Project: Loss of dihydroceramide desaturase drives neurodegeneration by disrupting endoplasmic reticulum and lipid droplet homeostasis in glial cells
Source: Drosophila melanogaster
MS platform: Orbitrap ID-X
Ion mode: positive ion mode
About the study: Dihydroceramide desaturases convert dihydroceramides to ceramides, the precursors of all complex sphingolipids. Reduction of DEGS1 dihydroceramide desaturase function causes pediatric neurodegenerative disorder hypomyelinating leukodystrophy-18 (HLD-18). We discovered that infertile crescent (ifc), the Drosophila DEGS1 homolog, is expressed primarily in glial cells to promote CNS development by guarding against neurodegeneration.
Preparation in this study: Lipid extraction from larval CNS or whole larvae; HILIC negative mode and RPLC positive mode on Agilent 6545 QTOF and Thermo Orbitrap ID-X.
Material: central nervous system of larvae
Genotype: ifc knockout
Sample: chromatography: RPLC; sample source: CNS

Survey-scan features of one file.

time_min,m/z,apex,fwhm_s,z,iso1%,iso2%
16.93,760.463,5.2e4,5,-,-,-
16.93,438.379,4.6e4,9,-,-,-
16.93,1477.023,4.6e4,3,1,124,-
16.93,1497.001,4.2e4,2,-,-,-
16.93,396.420,4.0e4,5,-,-,-
16.94,1479.116,1.9e5,6,-,-,-
16.94,1469.541,1.2e5,7,2,107,-
16.94,1108.268,9.6e4,7,-,-,-
16.94,1468.037,7.8e4,2,-,-,-
16.94,865.650,7.7e4,7,-,-,-
16.94,822.667,5.1e4,8,-,-,-
16.94,665.583,4.7e4,4,-,-,-
16.94,980.594,4.1e4,3,-,-,-
16.94,893.674,8.2e4,5,-,-,-
16.94,731.542,4.8e4,3,-,-,-
16.95,1466.032,8.2e4,5,-,-,-
16.95,520.436,7.0e4,10,-,-,-
16.95,834.678,6.8e4,7,-,-,-
16.96,1097.279,1.7e5,7,2,67,-
16.96,733.557,1.4e5,10,-,-,-
16.96,800.616,1.3e5,6,-,-,-
16.96,1455.040,8.4e4,7,2,232,-
16.96,786.515,6.1e4,7,-,-,-
16.97,1478.113,2.5e5,5,-,-,-
16.97,785.581,1.9e5,4,-,-,-
16.97,1467.035,1.8e5,4,-,-,-
16.97,1096.275,1.8e5,7,2,129,-
16.97,730.537,1.4e5,5,-,-,-
16.97,1480.120,1.3e5,4,1,56,-
16.97,833.673,1.2e5,7,-,-,-
16.97,812.615,1.0e5,5,1,59,-
16.97,892.671,9.9e4,6,-,-,-
16.97,758.497,6.3e4,5,-,-,-
16.97,461.273,4.8e4,7,-,-,-
16.97,762.574,3.0e5,7,1,36,-
16.97,732.553,2.9e5,16,-,-,-
16.97,1458.550,2.6e5,7,1,86,-
16.97,1447.057,2.5e5,4,2,148,-
16.97,894.501,2.4e5,9,-,-,-
16.97,737.511,2.1e5,4,2,103,-
16.97,1436.569,2.0e5,4,-,-,-
16.97,1474.017,1.2e5,8,1,111,52
16.97,652.986,9.9e4,7,-,-,-
16.97,777.611,9.6e4,3,-,-,-
16.97,1467.536,9.3e4,7,-,-,-
16.97,228.196,7.1e4,2,-,-,-
16.97,308.295,6.9e4,6,-,-,-
16.97,203.081,6.3e4,7,-,-,-
16.97,447.396,5.3e4,5,-,-,-
16.97,744.452,5.2e4,12,-,-,-
16.97,1172.800,5.0e4,8,1,77,-
16.97,282.279,4.3e4,7,-,-,-
16.98,776.592,1.2e5,9,1,45,-
16.99,803.629,4.2e4,3,-,-,-
16.99,775.603,2.4e5,9,-,-,-
16.99,791.627,2.4e5,7,1,59,-
16.99,1437.571,9.7e4,7,-,-,-
16.99,801.619,8.2e4,7,-,-,-
16.99,1477.524,7.6e4,3,-,-,-
16.99,535.504,3.9e4,6,-,-,-
17.00,757.497,1.6e5,8,-,-,-
17.00,1466.534,1.2e5,7,-,-,-
17.00,784.585,1.1e5,9,-,-,-
17.00,756.552,6.4e4,8,1,56,-
17.00,665.583,4.5e4,4,-,-,-
17.00,791.563,3.9e4,6,-,-,-
17.01,702.993,5.5e4,5,-,-,-
17.01,1107.768,8.7e4,5,-,-,-
17.01,1469.037,7.9e4,9,-,-,-
17.02,1477.023,4.8e4,3,-,-,-
17.02,676.528,4.3e4,4,-,-,-
17.02,549.520,4.2e4,5,-,-,-
17.02,702.492,6.4e4,5,-,-,-
17.02,776.607,6.2e4,9,-,-,-
17.02,1460.560,5.9e4,9,-,-,-
17.02,792.461,4.0e4,3,-,-,-
17.03,548.467,4.8e4,7,-,-,-
17.04,1482.040,1.1e5,3,1,59,-
17.04,1471.050,7.5e4,4,2,98,-
17.04,772.585,6.4e4,5,-,-,-
17.04,938.465,5.3e4,3,-,-,-
17.04,825.498,4.7e4,4,1,59,-
17.04,847.479,7.0e4,3,-,-,-
17.04,1109.785,5.5e4,3,-,-,-
17.05,693.586,1.2e5,4,-,-,-
17.05,666.557,7.0e4,6,-,-,-
17.05,1482.549,6.9e4,2,1,54,-
17.05,798.644,6.8e4,5,-,-,-
17.05,748.645,5.9e4,4,1,65,-
17.05,1120.775,4.5e4,3,-,-,-
17.05,1468.548,4.1e4,3,-,-,-
17.06,750.519,4.3e4,3,-,-,-
17.06,734.629,1.5e5,4,1,46,-
17.06,1484.566,1.0e5,2,1,56,-
17.06,1098.801,6.0e4,9,-,-,-
17.06,1495.561,5.9e4,3,-,-,-
17.06,783.569,5.4e4,11,-,-,-
17.07,692.582,2.5e5,5,-,-,-
17.07,669.506,1.1e5,5,1,36,-
17.07,526.519,7.0e4,10,-,-,-
